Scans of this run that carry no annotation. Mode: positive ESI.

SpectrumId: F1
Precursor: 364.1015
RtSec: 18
mzs: [203.053,273.144,185.037,272.147,199.109,95.062,183.118,98.094,113.069,173.038,201.115,186.113,132.031,151.088,135.063,153.083,155.020,246.140,136.074,195.085,362.154,204.074,163.092,274.146,191.084,152.073,156.034,214.101]
intensities: [100,94,91,61,53,43,41,40,38,37,37,36,35,35,33,33,33,33,32,32,32,31,31,31,30,29,29,29]

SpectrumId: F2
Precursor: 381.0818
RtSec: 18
mzs: [381.080,271.128,343.153,361.165,129.070,362.154,379.182,116.085,181.102,194.099,253.117,150.074,295.128,199.110,231.116,217.022,94.069,201.021,246.983,180.110,272.142,159.089,262.124,148.078,147.083,323.176,198.121,184.097]
intensities: [100,24,21,18,17,16,15,15,15,14,14,14,13,13,13,13,13,12,12,12,12,12,12,12,11,11,11,11]

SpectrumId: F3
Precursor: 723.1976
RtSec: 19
mzs: [381.081,382.083,383.080]
intensities: [100,19,12]

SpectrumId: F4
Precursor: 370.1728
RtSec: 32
mzs: [370.169,251.103,175.084,353.147,206.081,283.168,310.154,190.087,224.127,293.124,179.115,207.115,265.112,234.076,221.099,192.070,267.131,223.109,239.141,162.079,352.152,216.063,276.087,148.077,161.069,205.097,264.137,240.107]
intensities: [100,86,80,67,61,60,59,58,58,57,56,55,55,49,49,48,48,45,45,43,38,37,37,36,36,34,34,33]

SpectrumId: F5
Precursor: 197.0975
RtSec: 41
mzs: [195.113,149.070,133.075,195.075,177.102,147.091,150.076,134.084,161.072,149.108,121.074,146.072,159.091,135.088,151.085,109.078,122.084,148.095,109.038,106.063,125.067,167.081,119.062,145.078,178.105,127.049,95.056,83.060]
intensities: [100,43,33,27,20,16,15,14,14,12,12,11,11,10,9,9,8,8,8,7,7,7,6,6,5,5,5,5]

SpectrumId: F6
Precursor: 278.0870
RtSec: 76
mzs: [139.004,196.059,154.049,86.060,111.009,175.084,129.020,178.052,145.073,150.089,149.071,261.123,190.105,163.087,214.141,162.099,191.075,204.103,133.075,206.043,221.090,146.089,147.050,112.037,158.085,259.143,200.115,161.073]
intensities: [100,100,92,76,71,59,53,44,39,34,33,32,32,31,28,28,27,26,26,26,26,25,25,25,24,24,23,22]

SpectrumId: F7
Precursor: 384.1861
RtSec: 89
mzs: [384.184,367.159,325.138,248.093,230.081,220.097,382.184,218.081,160.072,232.103,177.100,337.150,118.066,247.109,130.049,281.148,257.155,350.145,211.110,240.134,136.075,382.155,233.094,265.121,293.159,180.079,196.097,178.083]
intensities: [100,53,44,40,40,34,28,28,27,26,24,24,23,23,23,22,22,21,21,21,21,20,19,19,19,18,18,18]

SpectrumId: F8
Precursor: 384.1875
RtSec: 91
mzs: [384.189,325.138,248.091,218.082,219.081,198.108,130.047,337.147,230.079,220.100,253.114,196.093,260.104,382.183,148.073,202.087,136.076,265.122,272.096,326.142,367.169,235.106,177.111,191.083,194.077,178.089,281.146,293.166]
intensities: [100,78,62,47,40,39,39,39,38,34,33,30,29,29,28,28,28,28,27,27,26,26,26,25,25,24,24,24]

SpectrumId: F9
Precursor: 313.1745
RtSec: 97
mzs: [313.175,179.118,209.129,165.104,150.114,297.142,149.106,193.096,227.140,237.127,180.120,167.076,193.136,207.120,177.102,194.083,175.087,253.159,311.157,163.084,221.125,136.099,151.090,164.068,156.070,223.146,211.107,127.084]
intensities: [100,48,30,23,22,19,18,16,14,13,12,12,11,10,10,8,8,8,8,7,7,7,7,7,7,7,7,6]

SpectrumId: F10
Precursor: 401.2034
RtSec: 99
mzs: [401.198,341.181,342.161,264.120,383.173,399.184,343.177,289.140,282.132,292.137,308.128,324.140,274.126,246.112,382.167,216.104,214.100,200.105,252.124,236.126,220.106,253.125,136.079,275.148,364.136,130.047,136.055,192.124]
intensities: [100,98,65,49,49,44,40,39,37,36,35,33,32,31,31,30,30,29,29,28,27,26,25,25,23,23,22,22]

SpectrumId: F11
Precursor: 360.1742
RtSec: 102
mzs: [217.101,343.151,269.187,253.121,235.105,205.100,325.138,307.127,344.156,360.179,265.122,171.089,213.124,189.106,221.098,270.186,175.085,247.109,147.089,299.166,289.125,187.091,133.074,207.114,163.086,145.074,199.091,209.137]
intensities: [100,94,86,60,56,56,46,44,43,43,39,37,36,36,34,34,34,34,33,32,31,30,29,28,28,27,27,27]

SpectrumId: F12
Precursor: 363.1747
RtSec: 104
mzs: [363.175,213.122,231.113,345.167,203.118,163.087,176.096,245.133,177.102,219.110,361.190,147.088,243.109,267.129,234.107,187.083,217.094,201.101,161.111,205.099,173.070,135.091,273.119,207.108,218.097,228.125,291.134,97.029]
intensities: [100,65,55,54,41,38,37,36,35,35,35,32,32,32,31,31,29,29,27,27,26,26,25,24,23,23,22,22]

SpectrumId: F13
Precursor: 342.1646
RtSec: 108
mzs: [219.113,202.086,265.120,160.084,176.109,200.108,237.119,340.152,220.113,244.097,192.062,322.142,261.122,232.110,150.055,307.125,174.096,289.124,304.133,162.090,223.121,176.070,218.116,323.154,172.087,234.112,207.067,219.081]
intensities: [100,47,41,30,29,28,25,23,22,22,21,21,21,19,19,18,18,17,15,15,15,14,13,13,13,12,12,12]

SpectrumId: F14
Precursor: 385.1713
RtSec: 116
mzs: [237.169,178.122,114.101,220.142,150.126,385.173,325.156,114.104,136.110,202.132,175.124,383.150,174.133,148.110,205.095,195.154,112.085,191.130,281.160,264.131,257.127,366.143,282.168,204.107,204.135,208.070,210.065,238.143]
intensities: [100,78,50,40,37,29,26,25,25,22,22,19,18,18,18,17,17,16,16,15,15,14,14,14,13,13,13,13]

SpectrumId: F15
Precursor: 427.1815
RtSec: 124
mzs: [256.129,409.174,427.177,257.132,202.095,134.096,365.179,162.089,178.087,238.118,112.086,136.114,152.088,216.102,168.065,94.069,196.103,366.183,261.116,175.100,272.114,148.078,157.078,98.974,138.050,108.082,232.133,234.112]
intensities: [100,47,31,25,22,21,19,18,16,16,15,14,14,12,12,12,12,12,12,11,10,10,10,10,10,10,10,10]

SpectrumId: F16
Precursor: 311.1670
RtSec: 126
mzs: [192.103,162.090,164.106,251.150,150.087,252.125,174.093,130.069,160.099,292.136,309.144,146.093,212.104,131.073,161.105,253.120,189.103,179.083,208.106,220.100,234.123,176.107,121.076,191.119,235.108,187.081,149.088,233.124]
intensities: [100,67,57,44,38,32,30,28,27,24,23,21,21,21,20,20,19,19,19,18,18,18,18,18,18,17,17,17]

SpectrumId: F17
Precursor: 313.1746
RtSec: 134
mzs: [313.173,191.111,135.095,96.080,222.104,150.115,162.087,294.150,114.100,133.078,252.139,163.084,209.134,134.096,95.077,123.093,152.076,111.044,311.162,212.006,220.134,177.107,98.062,236.087,192.103,195.112,137.077,293.119]
intensities: [100,28,25,23,22,22,21,21,21,20,20,18,17,17,17,17,16,16,16,16,16,15,15,15,15,15,14,14]

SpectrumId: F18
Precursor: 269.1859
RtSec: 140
mzs: [199.108,109.074,163.087,267.136,135.092,269.186,251.137,133.083,181.098,166.088,137.070,119.062,177.097,147.057,152.099,161.099,162.053,206.170,267.167,162.083,138.060,240.097,148.089,189.106,146.081,251.097,183.106,233.132]
intensities: [100,61,43,28,26,25,22,21,20,19,19,18,17,16,16,15,15,15,15,14,14,14,14,14,13,13,13,13]

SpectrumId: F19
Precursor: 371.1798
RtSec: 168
mzs: [371.181,369.159,210.088,209.133,258.135,149.103,210.112,190.048,238.111,206.081,148.027,353.163,369.201,209.100,240.123,133.087,202.058,123.045,279.119,201.115,110.064,281.184,193.101,227.140,106.082,255.133,324.142,87.041]
intensities: [100,12,10,8,8,6,6,6,6,6,6,6,6,5,5,5,5,5,5,5,5,5,5,5,5,5,5,4]

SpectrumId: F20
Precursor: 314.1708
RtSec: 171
mzs: [253.190,197.128,312.237,270.216,295.209,278.187,203.081,235.180,251.145,174.098,296.160,152.077,149.105,252.144,278.143,262.110,179.081,254.196,131.085,164.071,151.122,204.111,205.094,134.080,219.102,269.155,150.090,174.076]
intensities: [100,61,32,27,27,24,23,22,21,20,20,19,19,19,19,18,18,17,17,17,16,16,16,16,16,16,15,15]

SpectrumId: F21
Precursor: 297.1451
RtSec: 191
mzs: [297.143,177.100,237.122,295.164,193.097,207.148,279.132,151.086,233.135,205.099,219.114,295.123,207.117,135.089,109.077,147.095,203.116,189.107,134.076,162.099,200.099,194.102,148.099,251.145,175.140,201.102,209.095,175.116]
intensities: [100,52,33,33,31,28,27,27,27,25,24,23,23,22,21,21,21,19,18,17,17,17,17,17,16,16,16,16]

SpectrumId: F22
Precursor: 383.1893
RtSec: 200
mzs: [383.185,381.165,264.125,365.172,194.096,364.150,114.102,200.104,324.160,297.189,112.078,222.109,323.171,246.114,191.145,322.148,257.127,178.086,152.072,346.138,218.131,323.130,367.150,146.078,85.091,203.120,219.113,234.132]
intensities: [100,58,51,37,36,36,36,36,34,33,32,31,30,29,28,28,26,26,25,25,25,24,24,23,23,23,23,23]

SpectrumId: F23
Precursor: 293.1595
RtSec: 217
mzs: [203.126,201.102,161.108,291.133,145.075,149.111,165.100,275.142,135.092,233.093,175.085,179.114,148.079,136.078,209.127,146.085,134.057,237.122,276.125,160.099,163.085,203.090,246.106,177.102,149.072,147.095,176.076,204.123]
intensities: [100,67,65,59,57,55,55,53,49,47,45,44,42,41,40,37,37,36,36,35,35,35,34,34,33,33,32,32]

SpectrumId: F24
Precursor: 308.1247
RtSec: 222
mzs: [248.104,218.097,177.101,232.113,219.114,119.073,202.097,175.085,174.102,159.093,158.084,190.098,233.093,217.096,161.067,199.108,306.147,233.130,219.152,137.106,145.079,231.111,293.159,289.121,187.086,180.106,109.075,146.065]
intensities: [100,85,83,77,64,62,60,60,59,58,58,57,57,56,56,55,54,53,52,50,50,46,45,42,42,42,41,41]

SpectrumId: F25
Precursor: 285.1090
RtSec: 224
mzs: [180.102,202.086,180.067,208.061,136.077,181.105,130.097,177.104,232.061,134.098,120.082,172.073,226.104,240.066,283.165,182.114,267.137,137.106,222.126,222.080,195.116,107.053,137.071,152.106,162.093,198.110,151.084,149.110]
intensities: [100,55,27,22,20,16,16,16,14,13,12,11,10,10,9,9,9,9,9,9,8,8,8,8,7,7,7,7]

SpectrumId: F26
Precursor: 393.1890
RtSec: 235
mzs: [391.191,136.075,289.119,359.129,175.124,197.092,199.114,331.140,137.110,205.097,179.119,146.061,134.097,178.088,243.116,181.099,191.081,265.118,175.088,375.169,121.066,148.076,334.140,114.103,122.062,333.150,377.165,187.088]
intensities: [100,73,54,53,50,49,48,47,46,46,44,44,44,43,43,42,41,40,40,39,38,37,37,36,35,35,35,33]

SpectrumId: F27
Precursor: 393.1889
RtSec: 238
mzs: [393.192,289.121,331.144,191.082,391.192,288.136,205.097,148.074,146.061,376.162,215.118,247.110,175.090,219.076,219.115,285.129,359.139,334.141,316.131,203.081,222.118,265.130,376.190,210.111,251.106,333.152,273.127,216.113]
intensities: [100,48,43,41,38,38,34,28,28,25,22,22,21,19,19,19,18,18,17,17,17,17,17,16,16,16,15,15]

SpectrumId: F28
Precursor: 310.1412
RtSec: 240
mzs: [145.075,205.136,163.087,135.092,292.129,203.121,149.110,232.107,177.105,195.115,251.140,153.053,224.135,147.090,221.134,133.079,163.120,219.110,291.169,161.112,191.120,178.083,151.086,127.040,121.074,165.102,243.139,125.065]
intensities: [100,99,97,74,59,55,51,49,49,48,48,44,44,43,43,42,42,42,41,41,40,39,37,36,36,36,36,35]

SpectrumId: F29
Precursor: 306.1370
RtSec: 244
mzs: [162.057,134.061,175.088,219.072,233.131,304.163,201.104,163.088,245.139,200.096,127.038,249.127,147.044,215.114,106.067,173.112,161.071,177.140,227.092,173.067,219.110,218.108,149.076,175.124,147.090,289.115,204.105,133.079]
intensities: [100,58,57,50,35,32,30,28,27,27,27,27,26,26,25,25,24,24,23,23,22,22,22,22,21,21,20,20]

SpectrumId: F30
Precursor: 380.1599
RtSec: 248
mzs: [321.110,380.164,378.205,160.076,235.104,320.127,205.099,378.172,120.083,132.083,134.093,363.156,163.053,247.109,241.096,148.077,279.064,216.068,320.163,253.120,178.086,333.147,259.106,164.076,345.169,231.111,204.101,175.086]
intensities: [100,94,82,43,43,39,39,38,38,38,37,37,37,37,35,34,34,34,33,33,32,29,29,28,27,26,26,25]

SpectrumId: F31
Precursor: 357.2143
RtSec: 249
mzs: [357.214,355.181,240.101,298.168,150.126,111.045,163.123,341.147,136.112,147.091,189.106,339.200,93.068,163.042,296.151,175.090,204.110,208.130,220.108,222.114,269.106,145.073,133.077,215.096,233.098,339.149,177.139,201.119]
intensities: [100,76,62,56,41,41,38,38,38,35,34,34,34,34,32,31,30,30,30,30,30,30,29,29,29,29,28,28]

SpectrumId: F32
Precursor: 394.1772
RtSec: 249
mzs: [392.208,375.188,332.159,148.073,238.118,375.155,374.180,176.078,187.094,176.104,376.183,127.039,270.121,201.105,202.099,231.114,302.190,265.123,222.116,333.167,149.108,95.060,192.064,281.123,257.127,189.108,204.108,273.128]
intensities: [100,48,42,42,42,40,40,39,39,39,38,36,36,35,34,34,34,33,33,33,32,31,31,30,30,30,29,29]

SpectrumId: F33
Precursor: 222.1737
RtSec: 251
mzs: [163.125,121.077,122.084,164.128,139.088,133.076,148.099,135.093,123.089,147.092,222.170]
intensities: [100,30,23,13,8,5,5,3,3,3,2]

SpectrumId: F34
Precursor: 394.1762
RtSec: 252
mzs: [317.149,392.192,127.040,316.163,291.141,149.078,216.111,162.092,267.136,303.147,160.074,215.120,132.080,266.159,245.129,305.156,289.120,318.161,164.117,261.120,204.103,335.132,215.095,120.080,265.154,316.133,164.070,172.078]
intensities: [100,86,70,61,57,53,52,49,49,48,48,48,47,47,46,45,45,44,44,43,43,42,42,40,40,40,39,39]

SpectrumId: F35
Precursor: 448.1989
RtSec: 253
mzs: [259.121,448.202,284.117,302.127,406.176,301.142,260.125,285.123,132.043,407.177,446.197,257.103,230.095,303.134,134.061,216.113,202.102,203.107,168.091,445.201,242.100,431.180,322.149,262.110,231.099,428.185,279.129,430.197]
intensities: [100,32,25,22,16,13,13,9,7,7,7,6,6,5,5,5,5,4,4,4,4,4,4,4,3,3,3,3]

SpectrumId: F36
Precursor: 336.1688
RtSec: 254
mzs: [134.059,336.166,163.088,179.082,151.090,175.085,321.152,276.134,202.092,317.154,148.098,95.064,189.102,166.091,142.090,249.125,159.091,186.090,248.134,161.108,127.039,250.096,277.123,147.092,190.088,319.129,217.099,334.167]
intensities: [100,88,65,58,53,50,50,50,49,48,47,46,42,41,40,40,40,39,39,37,37,37,37,36,36,36,35,34]

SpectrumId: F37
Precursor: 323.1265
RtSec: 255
mzs: [111.045,95.051,321.183,228.066,110.060,137.069,161.104,94.042,147.091,189.104,190.105,133.078,246.079,194.106,161.071,149.104,321.149,160.076,188.102,220.107,305.153,231.111,174.094,215.114,202.083,219.113,136.040,178.052]
intensities: [100,34,22,20,18,16,15,15,15,15,14,14,14,13,13,13,13,12,12,12,12,12,12,12,12,12,11,11]

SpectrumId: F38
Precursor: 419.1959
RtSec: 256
mzs: [419.196,300.126,417.190,402.204,360.166,282.112,417.240,290.154,257.132,316.158,272.128,291.133,163.089,184.073,301.138,404.190,165.059,207.083,198.095,261.125,292.145,179.080,111.045,119.049,195.067,357.167,228.116,343.134]
intensities: [100,69,68,61,54,52,46,45,45,43,42,42,40,40,39,38,38,38,37,35,35,34,34,34,34,34,33,33]

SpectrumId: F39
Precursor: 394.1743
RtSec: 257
mzs: [392.193,160.079,265.132,205.098,335.133,203.085,217.100,262.114,246.109,264.106,94.067,375.202,213.101,299.141,166.091,243.115,135.092,150.097,229.103,252.089,146.057,148.073,190.087,134.098,201.100,166.118,152.073,127.041]
intensities: [100,67,58,57,52,52,51,51,49,49,49,48,48,45,45,44,44,42,42,42,42,42,41,40,40,40,40,39]

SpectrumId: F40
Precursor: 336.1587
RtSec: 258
mzs: [246.125,276.136,148.083,336.159,230.130,202.138,294.156,319.160,161.107,272.140,135.099,189.098,273.135,225.100,164.072,334.173,215.108,123.047,163.123,192.079,96.069,175.085,205.127,146.094,264.154,211.095,221.106,233.125]
intensities: [100,79,46,40,39,36,32,31,30,29,29,29,28,28,27,27,25,24,23,23,23,23,22,22,22,22,22,22]

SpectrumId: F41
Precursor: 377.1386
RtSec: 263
mzs: [272.097,300.090,165.056,274.111,123.044,147.045,342.102,228.106,119.051,324.090,160.041,299.106,375.195,136.038,150.057,135.054,314.106,200.107,361.138,229.108,317.122,301.097,286.114,145.027,236.127,121.064,244.102,270.116]
intensities: [100,90,73,68,63,45,40,29,28,28,25,25,21,20,18,17,16,15,15,14,14,13,13,12,12,12,12,12]

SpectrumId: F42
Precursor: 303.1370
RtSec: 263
mzs: [195.094,285.127,242.132,303.141,196.096,301.162,212.120,214.134,284.146,186.107,161.109,213.110,160.106,287.143,207.091,219.109,173.076,171.089,164.109,241.102,257.130,245.132,117.060,189.104,173.108,170.060,217.113,200.089]
intensities: [100,29,27,24,23,22,21,18,17,17,17,17,16,15,15,15,15,15,14,14,14,13,13,13,13,13,12,12]

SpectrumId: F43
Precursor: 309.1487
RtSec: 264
mzs: [213.104,291.136,273.126,255.114,227.119,171.091,231.116,201.104,199.089,183.094,200.095,214.110,243.115,145.077,172.100,185.108,163.084,147.097,187.088,232.120,184.099,199.123,217.102,229.097,226.108,160.101,197.108,307.163]
intensities: [100,83,79,60,47,46,42,42,40,38,35,33,31,27,24,24,23,23,23,22,21,21,20,20,20,19,19,19]

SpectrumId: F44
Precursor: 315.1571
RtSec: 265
mzs: [224.166,152.147,84.083,188.110,190.122,232.110,315.161,224.094,193.095,173.105,197.107,205.107,223.111,187.123,147.051,234.120,227.103,210.092,220.100,251.125,133.079,256.130,135.089,151.085,122.059,252.155,172.102,121.072]
intensities: [100,71,46,44,40,40,40,39,35,34,33,33,32,31,31,28,27,27,27,26,26,26,25,25,25,24,24,24]

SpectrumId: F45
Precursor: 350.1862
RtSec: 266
mzs: [291.138,350.185,290.153,160.078,132.082,205.100,292.141,245.131,163.052,98.062,230.095,148.075,188.074,162.093,184.098,273.127,263.145,133.086,202.097,166.089,177.103,293.139,193.098,108.047,161.079,348.197,87.045,134.099]
intensities: [100,44,38,37,30,19,16,14,13,12,12,10,10,9,9,7,7,7,7,6,6,6,6,6,6,6,6,5]

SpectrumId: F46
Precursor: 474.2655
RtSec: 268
mzs: [222.116,474.264,223.119,123.045,165.057,236.130,147.045,293.191,456.254,457.240,164.068,224.121,166.060]
intensities: [100,36,15,15,13,10,6,3,3,3,2,2,2]

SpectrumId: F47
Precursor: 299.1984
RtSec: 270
mzs: [252.116,175.126,189.139,217.136,199.124,235.146,299.197,197.108,193.105,239.123,134.071,163.126,208.171,281.153,215.120,216.121,161.109,192.106,173.110,191.120,146.073,253.115,263.179,99.047,150.059,209.128,137.107,148.110]
intensities: [100,79,68,68,59,53,51,48,46,46,42,42,42,42,38,38,37,37,37,37,36,34,34,33,33,32,31,31]

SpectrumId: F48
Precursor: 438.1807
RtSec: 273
mzs: [147.045,436.224,146.083,166.087,121.074,435.216,187.085,268.106,180.102,235.121,309.153,128.073,319.131,98.069,326.156,293.112,127.054,199.115,207.112,377.150,208.096,238.113,271.105,165.109,276.120,204.094,178.088,249.132]
intensities: [100,26,25,24,21,20,18,17,16,16,15,15,15,15,15,15,15,15,14,14,14,14,14,14,13,13,13,13]

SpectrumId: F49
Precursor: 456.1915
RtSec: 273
mzs: [147.045,146.081,148.048,293.105,111.046,208.095,454.208,119.050,128.070,163.041,223.113,226.113,330.161,161.077,269.122,294.117,179.091,84.046,256.122,261.121,328.177,453.220,129.056,203.086,148.077,299.104,287.161,175.089]
intensities: [100,19,18,12,11,9,8,7,7,7,7,6,6,6,6,6,5,5,5,5,5,5,5,5,5,5,5,5]

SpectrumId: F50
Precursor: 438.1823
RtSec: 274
mzs: [147.046,178.086,340.133,436.216,164.072,236.090,313.160,273.131,347.162,171.095,422.168,382.173,349.144,127.042,144.086,435.217,184.096,295.155,170.119,267.116,293.142,315.157,194.077,199.126,201.111,253.125,149.072,418.190]
intensities: [100,18,17,17,16,16,15,15,14,14,14,13,13,13,13,13,13,13,13,13,12,12,12,12,12,12,12,12]

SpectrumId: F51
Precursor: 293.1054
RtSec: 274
mzs: [147.045,291.169,202.138,187.125,175.086,120.044,191.114,232.146,149.071,217.135,233.134,217.102,188.092,179.080,185.104,189.105,163.121,148.081,216.151,119.049,175.120,220.100,204.107,134.091,190.132,193.100,118.062,145.079]
intensities: [100,53,48,39,30,29,29,28,26,26,25,25,25,25,24,22,22,22,22,22,21,20,20,20,19,19,19,18]

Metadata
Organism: Solanum tuberosum
Mass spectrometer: maXis Impact
Sample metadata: strain: All Blue; flesh color: Purple; treatment: Chips; material: potato tuber; method: C18 reversed-phase, positive polarity, maXis Impact
Study: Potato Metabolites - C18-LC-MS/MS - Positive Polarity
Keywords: Potato metabolites
